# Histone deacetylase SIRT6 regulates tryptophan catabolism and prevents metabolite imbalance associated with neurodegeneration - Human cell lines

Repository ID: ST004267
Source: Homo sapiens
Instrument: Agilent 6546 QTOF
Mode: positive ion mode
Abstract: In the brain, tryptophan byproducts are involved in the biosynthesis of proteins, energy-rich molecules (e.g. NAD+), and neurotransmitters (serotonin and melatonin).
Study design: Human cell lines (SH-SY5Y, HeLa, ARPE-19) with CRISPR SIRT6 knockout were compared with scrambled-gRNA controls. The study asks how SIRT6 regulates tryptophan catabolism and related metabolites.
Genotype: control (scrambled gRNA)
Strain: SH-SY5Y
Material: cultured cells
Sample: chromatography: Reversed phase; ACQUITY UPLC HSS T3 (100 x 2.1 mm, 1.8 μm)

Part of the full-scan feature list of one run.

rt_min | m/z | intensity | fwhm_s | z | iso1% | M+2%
2.33 | 229.154 | 8.2e4 | 6 | 1 | 16 | -
2.33 | 226.045 | 7.3e4 | 15 | - | - | -
2.33 | 679.104 | 6.6e4 | 9 | 1 | 39 | -
2.33 | 233.113 | 5.9e4 | 6 | - | - | -
2.33 | 903.013 | 4.1e4 | 8 | 1 | 29 | -
2.33 | 703.100 | 3.8e4 | 6 | 1 | 29 | -
2.33 | 461.223 | 3.5e4 | 5 | - | - | -
2.33 | 351.040 | 2.8e4 | 15 | - | - | -
2.33 | 513.989 | 2.3e4 | 9 | - | - | -
2.33 | 725.083 | 2.0e4 | 6 | - | - | -
2.33 | 531.989 | 1.7e4 | 13 | - | - | -
2.33 | 545.957 | 1.6e4 | 18 | - | - | -
2.33 | 194.022 | 1.5e4 | 13 | - | - | -
2.33 | 687.100 | 1.5e4 | 14 | - | - | -
2.33 | 567.937 | 1.4e4 | 53 | - | - | -
2.35 | 431.995 | 4.7e4 | 9 | - | - | -
2.35 | 924.995 | 3.1e4 | 9 | 1 | 31 | -
2.35 | 701.085 | 2.9e4 | 11 | 1 | 41 | -
2.35 | 379.121 | 2.5e4 | 10 | - | - | -
2.35 | 450.020 | 2.4e4 | 15 | - | - | -
2.35 | 348.212 | 2.4e4 | 5 | - | - | -
2.35 | 283.126 | 2.2e4 | 10 | - | - | -
2.35 | 903.051 | 2.2e4 | 10 | - | - | -
2.35 | 236.998 | 1.8e4 | 19 | - | - | -
2.35 | 472.002 | 1.6e4 | 14 | - | - | -
2.35 | 433.992 | 1.6e4 | 19 | - | - | -
2.35 | 132.442 | 1.4e4 | 9 | - | - | -
2.37 | 573.948 | 1.2e5 | 23 | 1 | 14 | -
2.37 | 293.074 | 1.1e5 | 5 | - | - | -
2.37 | 132.077 | 1.0e5 | 15 | - | - | -
2.37 | 630.069 | 7.5e4 | 18 | - | - | -
2.37 | 652.051 | 7.0e4 | 19 | 1 | 24 | -
2.37 | 114.066 | 6.9e4 | 16 | - | - | -
2.37 | 739.182 | 6.1e4 | 9 | 1 | 28 | -
2.37 | 595.929 | 6.1e4 | 9 | - | - | -
2.37 | 341.137 | 5.5e4 | 6 | - | - | -
2.37 | 185.032 | 5.3e4 | 10 | - | - | -
2.37 | 132.304 | 4.3e4 | 6 | - | - | -
2.37 | 335.156 | 4.0e4 | 9 | - | - | -
2.37 | 132.313 | 3.9e4 | 6 | - | - | -
2.37 | 254.006 | 3.8e4 | 5 | - | - | -
2.37 | 674.033 | 3.3e4 | 25 | 1 | 27 | -
2.37 | 87.106 | 3.3e4 | 13 | - | - | -
2.37 | 132.338 | 3.0e4 | 15 | 3 | 33 | -
2.37 | 192.039 | 3.0e4 | 10 | - | - | -
2.37 | 749.005 | 2.8e4 | 6 | - | - | -
2.37 | 705.042 | 2.7e4 | 9 | - | - | -
2.37 | 867.067 | 2.6e4 | 9 | 1 | 32 | -
2.37 | 527.111 | 2.5e4 | 11 | - | - | -
2.37 | 585.070 | 2.4e4 | 8 | - | - | -
2.37 | 312.164 | 2.0e4 | 11 | - | - | -
2.37 | 615.085 | 1.7e4 | 9 | - | - | -
2.37 | 708.078 | 1.7e4 | 15 | - | - | -
2.37 | 845.084 | 1.7e4 | 8 | - | - | -
2.37 | 280.091 | 1.7e4 | 11 | - | - | -
2.37 | 545.978 | 1.6e4 | 61 | - | - | -
2.37 | 373.023 | 1.6e4 | 11 | - | - | -
2.37 | 727.022 | 1.6e4 | 6 | - | - | -
2.37 | 567.959 | 1.6e4 | 41 | - | - | -
2.37 | 132.473 | 1.5e4 | 10 | - | - | -
2.37 | 399.144 | 1.5e4 | 11 | - | - | -
2.37 | 655.091 | 1.4e4 | 6 | - | - | -
2.39 | 387.100 | 9.5e4 | 8 | 1 | 16 | 30
2.39 | 371.192 | 7.2e4 | 6 | - | - | -
2.39 | 87.093 | 5.7e4 | 10 | - | - | -
2.39 | 366.115 | 5.3e4 | 5 | 1 | 31 | -
2.39 | 334.146 | 5.0e4 | 9 | - | - | -
2.39 | 445.058 | 5.0e4 | 8 | - | - | -
2.39 | 215.138 | 4.9e4 | 13 | - | - | -
2.39 | 175.119 | 4.6e4 | 14 | - | - | -
2.39 | 132.323 | 4.6e4 | 14 | - | - | -
2.39 | 823.102 | 4.2e4 | 9 | 1 | 33 | -
2.39 | 447.056 | 3.6e4 | 6 | - | - | -
2.39 | 293.979 | 3.3e4 | 14 | - | - | -
2.39 | 416.260 | 3.2e4 | 6 | - | - | -
2.39 | 132.353 | 3.0e4 | 15 | - | - | -
2.39 | 365.118 | 2.8e4 | 8 | - | - | -
2.39 | 482.218 | 2.6e4 | 5 | - | - | -
2.39 | 307.158 | 2.6e4 | 6 | - | - | -
2.39 | 713.989 | 2.5e4 | 11 | 1 | 37 | -
2.39 | 147.113 | 2.4e4 | 18 | - | - | -
2.39 | 265.111 | 2.4e4 | 13 | - | - | -
2.39 | 505.014 | 2.2e4 | 6 | - | - | -
2.39 | 432.237 | 2.1e4 | 5 | - | - | -
2.39 | 351.938 | 2.1e4 | 16 | - | - | -
2.39 | 349.941 | 2.0e4 | 15 | - | - | -
2.39 | 540.176 | 1.9e4 | 5 | - | - | -
2.39 | 296.015 | 1.9e4 | 8 | - | - | -
2.39 | 132.461 | 1.9e4 | 10 | - | - | -
2.39 | 598.135 | 1.7e4 | 5 | - | - | -
2.39 | 132.898 | 1.7e4 | 5 | - | - | -
2.39 | 132.445 | 1.7e4 | 14 | - | - | -
2.39 | 438.241 | 1.6e4 | 5 | - | - | -
2.39 | 712.134 | 1.6e4 | 10 | - | - | -
2.39 | 132.493 | 1.6e4 | 15 | - | - | -
2.39 | 905.015 | 1.6e4 | 11 | - | - | -
2.39 | 302.011 | 1.5e4 | 8 | - | - | -
2.39 | 317.996 | 1.5e4 | 5 | - | - | -
2.39 | 254.149 | 1.4e4 | 14 | - | - | -
2.41 | 305.170 | 1.1e5 | 5 | - | - | -
2.41 | 146.165 | 6.3e4 | 10 | - | - | -
2.41 | 291.982 | 6.2e4 | 9 | - | - | -
2.41 | 142.938 | 5.3e4 | 18 | - | - | -
2.41 | 196.058 | 4.3e4 | 4 | - | - | -
2.41 | 219.026 | 3.7e4 | 10 | - | - | -
2.41 | 344.133 | 3.5e4 | 5 | - | - | -
2.41 | 503.017 | 2.3e4 | 8 | - | - | -
2.41 | 270.000 | 2.2e4 | 16 | - | - | -
2.41 | 527.955 | 1.9e4 | 65 | - | - | -
2.41 | 211.053 | 1.9e4 | 6 | - | - | -
2.41 | 172.055 | 1.8e4 | 8 | - | - | -
2.41 | 249.998 | 1.8e4 | 16 | - | - | -
2.43 | 334.197 | 1.1e5 | 5 | 1 | 19 | -
2.43 | 203.102 | 9.7e4 | 6 | - | - | -
2.43 | 225.084 | 6.4e4 | 6 | - | - | -
2.43 | 790.103 | 4.3e4 | 9 | 1 | 26 | -
2.43 | 768.120 | 3.1e4 | 9 | 1 | 37 | -
2.43 | 812.084 | 3.0e4 | 9 | - | - | -
2.43 | 90.055 | 1.6e4 | 9 | - | - | -
2.43 | 834.066 | 1.6e4 | 9 | - | - | -
2.45 | 141.016 | 1.1e5 | 6 | - | - | -
2.45 | 303.006 | 1.1e5 | 4 | - | - | -
2.45 | 324.988 | 7.9e4 | 4 | - | - | -
2.45 | 189.123 | 6.1e4 | 8 | - | - | -
2.45 | 338.055 | 5.3e4 | 5 | - | - | -
2.45 | 396.014 | 3.9e4 | 6 | - | - | -
2.45 | 691.974 | 3.5e4 | 5 | - | - | -
2.45 | 713.956 | 2.8e4 | 5 | - | - | -
2.45 | 212.043 | 2.7e4 | 81 | - | - | -
2.45 | 178.971 | 2.7e4 | 5 | - | - | -
2.45 | 108.042 | 2.5e4 | 5 | - | - | -
2.45 | 735.938 | 2.4e4 | 5 | - | - | -
2.45 | 692.008 | 2.3e4 | 13 | 1 | 41 | -
2.45 | 332.048 | 2.3e4 | 5 | - | - | -
2.45 | 536.026 | 2.3e4 | 5 | - | - | -
2.45 | 171.062 | 2.0e4 | 13 | - | - | -
2.47 | 384.089 | 5.9e4 | 6 | - | - | -
2.47 | 184.980 | 5.8e4 | 6 | - | - | -
2.47 | 242.938 | 5.2e4 | 8 | - | - | -
2.47 | 212.052 | 5.0e4 | 6 | - | - | -
2.47 | 220.956 | 4.3e4 | 6 | - | - | -
2.47 | 182.090 | 3.7e4 | 14 | - | - | -
2.47 | 514.044 | 3.0e4 | 5 | - | - | -
2.47 | 170.042 | 2.4e4 | 65 | - | - | -
2.47 | 357.212 | 2.4e4 | 5 | - | - | -
2.47 | 406.070 | 1.9e4 | 5 | - | - | -
2.47 | 678.940 | 1.9e4 | 5 | - | - | -
2.47 | 244.935 | 1.8e4 | 5 | - | - | -
2.47 | 234.034 | 1.7e4 | 8 | - | - | -
2.47 | 399.186 | 1.5e4 | 6 | - | - | -
2.47 | 73.028 | 1.4e4 | 5 | - | - | -
2.49 | 438.153 | 8.0e4 | 5 | - | - | -
2.49 | 351.022 | 5.6e4 | 6 | - | - | -
2.49 | 207.024 | 4.0e4 | 5 | - | - | -
2.49 | 307.062 | 3.9e4 | 5 | - | - | -
2.49 | 285.082 | 2.5e4 | 5 | - | - | -
2.49 | 190.071 | 2.2e4 | 6 | - | - | -
2.49 | 163.060 | 1.9e4 | 8 | - | - | -
2.51 | 277.175 | 6.9e4 | 5 | - | - | -
2.51 | 289.048 | 5.2e4 | 5 | - | - | -
2.51 | 203.139 | 3.8e4 | 6 | - | - | -
2.51 | 354.126 | 3.4e4 | 5 | - | - | -
2.51 | 145.049 | 2.6e4 | 58 | - | - | -
2.51 | 127.038 | 2.4e4 | 21 | - | - | -
2.51 | 103.039 | 1.7e4 | 56 | - | - | -
2.51 | 373.005 | 1.4e4 | 5 | - | - | -
2.53 | 219.176 | 1.2e5 | 5 | - | - | -
2.53 | 316.136 | 7.3e4 | 5 | - | - | -
2.53 | 435.269 | 4.9e4 | 5 | - | - | -
2.53 | 245.149 | 3.6e4 | 8 | - | - | -
2.53 | 86.060 | 2.3e4 | 5 | - | - | -
2.53 | 218.361 | 2.3e4 | 5 | - | - | -
2.53 | 218.381 | 1.9e4 | 5 | - | - | -
2.53 | 85.028 | 1.6e4 | 16 | - | - | -
2.56 | 218.346 | 4.1e4 | 6 | - | - | -
2.56 | 168.026 | 3.5e4 | 5 | - | - | -
2.56 | 298.079 | 3.4e4 | 5 | - | - | -
2.56 | 159.065 | 3.3e4 | 8 | - | - | -
2.56 | 146.044 | 3.3e4 | 6 | - | - | -
2.56 | 249.053 | 3.3e4 | 5 | - | - | -
2.56 | 212.091 | 3.1e4 | 5 | - | - | -
2.56 | 164.920 | 2.0e4 | 36 | - | - | -
2.56 | 181.047 | 1.4e4 | 10 | - | - | -
2.58 | 143.068 | 4.5e4 | 6 | - | - | -
2.58 | 149.018 | 2.7e4 | 4 | - | - | -
2.58 | 307.260 | 2.6e4 | 59 | - | - | -
2.58 | 157.083 | 2.4e4 | 5 | - | - | -
2.58 | 98.919 | 2.1e4 | 46 | - | - | -
2.58 | 180.014 | 1.7e4 | 6 | - | - | -
2.58 | 180.101 | 1.6e4 | 8 | - | - | -
2.58 | 653.888 | 1.5e4 | 39 | - | - | -
2.58 | 130.159 | 1.5e4 | 6 | - | - | -
2.60 | 481.153 | 1.0e5 | 6 | 1 | 20 | -
2.60 | 372.083 | 9.8e4 | 6 | - | - | -
2.60 | 459.171 | 5.1e4 | 5 | 1 | 22 | -
2.60 | 220.063 | 3.7e4 | 6 | - | - | -
2.60 | 394.065 | 3.4e4 | 6 | - | - | -
2.60 | 503.134 | 3.2e4 | 5 | - | - | -
2.60 | 144.102 | 2.6e4 | 9 | - | - | -
2.60 | 341.181 | 2.4e4 | 9 | - | - | -
